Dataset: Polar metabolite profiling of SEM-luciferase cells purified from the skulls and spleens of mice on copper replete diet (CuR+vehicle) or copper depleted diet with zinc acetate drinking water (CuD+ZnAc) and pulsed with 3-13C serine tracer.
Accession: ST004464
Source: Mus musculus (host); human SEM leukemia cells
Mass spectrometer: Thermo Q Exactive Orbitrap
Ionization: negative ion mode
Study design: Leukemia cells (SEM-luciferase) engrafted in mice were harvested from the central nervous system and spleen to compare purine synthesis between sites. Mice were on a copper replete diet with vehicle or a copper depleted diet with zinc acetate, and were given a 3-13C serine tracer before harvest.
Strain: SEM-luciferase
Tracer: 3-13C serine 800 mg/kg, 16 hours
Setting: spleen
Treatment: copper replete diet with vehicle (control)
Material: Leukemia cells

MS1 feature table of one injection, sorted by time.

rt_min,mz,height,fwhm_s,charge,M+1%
5.99,585.981,3.9e5,25,-,-
5.99,135.987,3.5e5,10,-,-
5.99,410.048,3.2e5,8,-,-
5.99,129.056,2.6e5,8,-,-
6.03,155.001,1.5e6,13,-,-
6.03,520.961,7.6e5,16,-,-
6.03,247.027,7.1e5,7,-,-
6.03,774.966,6.9e5,10,-,-
6.03,129.039,5.6e5,24,-,-
6.03,315.036,4.6e5,18,-,-
6.03,726.997,3.8e5,15,-,-
6.03,249.026,3.5e5,7,-,-
6.03,208.055,1.9e5,9,-,-
6.05,159.011,1.3e6,14,-,-
6.05,187.025,8.6e5,18,-,-
6.05,274.026,6.8e5,13,-,-
6.05,548.969,6.6e5,12,1,52
6.05,173.027,4.6e5,8,-,-
6.05,338.074,4.4e5,12,-,-
6.05,383.969,3.8e5,14,-,-
6.05,301.021,3.7e5,10,-,-
6.05,288.042,2.4e5,7,-,-
6.05,173.057,1.9e5,6,-,-
6.06,275.022,2.9e6,13,-,-
6.06,363.039,2.2e6,15,1,15
6.06,115.060,1.9e6,17,-,-
6.06,447.060,8.1e5,15,-,-
6.06,523.076,6.2e5,15,-,-
6.06,362.043,5.7e5,12,-,-
6.06,203.037,5.6e5,15,-,-
6.06,372.027,4.7e5,15,-,-
6.06,215.838,4.1e5,14,-,-
6.06,375.038,3.1e5,7,-,-
6.06,114.058,3.1e5,5,-,-
6.06,350.993,2.7e5,7,-,-
6.06,517.213,2.5e5,7,-,-
6.08,300.018,7.3e5,16,-,-
6.08,318.933,6.1e5,16,-,-
6.08,377.055,6.1e5,14,-,-
6.08,390.050,5.8e5,6,-,-
